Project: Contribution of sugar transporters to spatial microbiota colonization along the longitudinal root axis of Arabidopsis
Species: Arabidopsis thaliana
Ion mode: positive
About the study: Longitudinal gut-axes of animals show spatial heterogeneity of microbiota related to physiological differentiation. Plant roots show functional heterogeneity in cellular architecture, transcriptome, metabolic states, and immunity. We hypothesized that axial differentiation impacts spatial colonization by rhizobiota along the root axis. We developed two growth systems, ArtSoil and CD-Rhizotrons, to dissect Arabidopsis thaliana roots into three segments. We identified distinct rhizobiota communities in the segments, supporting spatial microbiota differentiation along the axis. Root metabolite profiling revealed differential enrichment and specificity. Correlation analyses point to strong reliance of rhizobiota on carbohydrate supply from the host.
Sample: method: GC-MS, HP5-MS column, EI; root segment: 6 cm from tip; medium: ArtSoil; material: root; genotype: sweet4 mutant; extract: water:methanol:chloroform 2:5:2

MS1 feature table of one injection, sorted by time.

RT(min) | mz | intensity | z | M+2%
15.02 | 229.1 | 7.3e3 | - | -
15.02 | 331.1 | 5.9e3 | 1 | -
15.02 | 277.1 | 4.9e3 | - | -
15.02 | 291.1 | 3.3e3 | - | -
15.02 | 306.1 | 3.0e3 | - | -
15.02 | 190.0 | 2.9e3 | - | -
15.02 | 230.1 | 2.6e3 | - | -
15.02 | 255.1 | 2.3e3 | - | -
15.02 | 307.1 | 1.7e4 | 1 | 20
15.02 | 204.1 | 1.2e4 | - | -
15.02 | 191.1 | 9.0e3 | 1 | -
15.02 | 305.1 | 6.7e3 | - | -
15.02 | 345.1 | 5.2e3 | 1 | 20
15.02 | 231.1 | 5.0e3 | - | -
15.02 | 259.0 | 2.0e3 | - | -
15.02 | 118.0 | 1.8e3 | - | -
15.02 | 421.2 | 3.5e3 | 1 | -
15.07 | 363.1 | 2.6e3 | - | -
15.07 | 260.0 | 1.8e3 | - | -
15.07 | 374.1 | 1.5e4 | 1 | 16
15.07 | 188.0 | 3.0e3 | - | -
15.08 | 160.0 | 2.7e3 | - | -
15.09 | 333.1 | 1.0e4 | - | -
15.09 | 205.1 | 8.2e3 | 1 | -
15.09 | 334.1 | 4.4e3 | - | -
15.09 | 359.1 | 2.8e3 | - | -
15.10 | 345.1 | 2.8e3 | - | -
15.10 | 259.0 | 1.9e3 | - | -
15.13 | 281.0 | 1.5e4 | 1 | 24
15.13 | 221.1 | 9.5e3 | 1 | 15
15.13 | 429.1 | 7.2e3 | 1 | 27
15.13 | 355.0 | 6.8e3 | - | -
15.13 | 503.1 | 6.6e3 | 1 | -
15.13 | 341.0 | 5.1e3 | 1 | 29
15.13 | 415.0 | 3.3e3 | 1 | 30
15.13 | 356.0 | 3.0e3 | - | -
15.13 | 505.1 | 2.4e3 | 1 | -
15.17 | 361.2 | 7.5e3 | 1 | 21
15.17 | 129.0 | 3.7e3 | - | -
15.17 | 243.0 | 2.3e3 | - | -
15.17 | 271.0 | 2.1e3 | - | -
15.17 | 170.0 | 1.8e3 | - | -
15.17 | 204.1 | 5.9e3 | - | -
15.17 | 169.0 | 2.5e3 | - | -
15.17 | 332.1 | 2.3e3 | - | -
15.17 | 157.0 | 1.9e3 | - | -
15.18 | 319.1 | 2.5e3 | - | -
15.25 | 331.1 | 2.0e3 | - | -
15.28 | 353.1 | 2.8e3 | 1 | -
15.28 | 227.1 | 6.2e3 | 1 | -
15.28 | 246.1 | 2.3e3 | - | -
15.32 | 292.1 | 5.8e3 | - | -
15.32 | 333.1 | 5.7e3 | 1 | 19
15.33 | 293.1 | 2.5e3 | - | -
15.33 | 157.0 | 7.5e3 | 1 | 28
15.33 | 72.1 | 4.7e3 | - | -
15.33 | 102.0 | 2.1e3 | - | -
15.33 | 319.1 | 1.0e4 | - | -
15.33 | 143.0 | 8.4e3 | 1 | -
15.33 | 190.1 | 8.2e3 | - | -
15.33 | 130.1 | 6.5e3 | - | -
15.33 | 221.0 | 6.4e3 | - | -
15.33 | 317.1 | 5.8e3 | - | -
15.33 | 101.0 | 5.5e3 | - | -
15.33 | 89.0 | 4.5e3 | - | -
15.33 | 229.1 | 4.1e3 | - | -
15.33 | 244.1 | 3.8e3 | - | -
15.33 | 320.1 | 3.8e3 | - | -
15.33 | 116.0 | 3.6e3 | - | -
15.33 | 145.0 | 3.0e3 | - | -
15.33 | 113.0 | 2.9e3 | - | -
15.33 | 161.0 | 2.9e3 | - | -
15.33 | 170.0 | 2.8e3 | - | -
15.33 | 215.0 | 2.7e3 | - | -
15.33 | 163.0 | 2.6e3 | - | -
15.33 | 81.0 | 1.9e3 | - | -
15.33 | 247.0 | 1.8e3 | - | -
15.34 | 117.0 | 1.5e4 | 1 | 18
15.34 | 305.1 | 1.4e4 | 1 | 21
15.34 | 231.1 | 1.3e4 | - | -
15.34 | 361.1 | 1.3e4 | 1 | 20
15.34 | 203.1 | 1.2e4 | - | -
15.34 | 243.1 | 9.9e3 | - | -
15.34 | 435.2 | 9.3e3 | 1 | 23
15.34 | 291.1 | 9.2e3 | - | -
15.34 | 345.2 | 8.1e3 | 1 | -
15.34 | 169.0 | 7.7e3 | - | -
15.34 | 271.1 | 6.0e3 | 1 | 23
15.34 | 332.1 | 4.4e3 | - | -
15.34 | 233.0 | 4.2e3 | 1 | 15
15.34 | 232.0 | 3.8e3 | - | -
15.34 | 331.1 | 3.4e3 | - | -
15.34 | 230.1 | 3.2e3 | - | -
15.34 | 177.0 | 3.0e3 | - | -
15.34 | 200.1 | 2.9e3 | - | -
15.34 | 115.0 | 2.8e3 | - | -
15.34 | 303.1 | 2.8e3 | - | -
15.34 | 347.1 | 2.8e3 | - | -
15.34 | 393.1 | 2.7e3 | 1 | -
15.34 | 318.1 | 2.7e3 | - | -
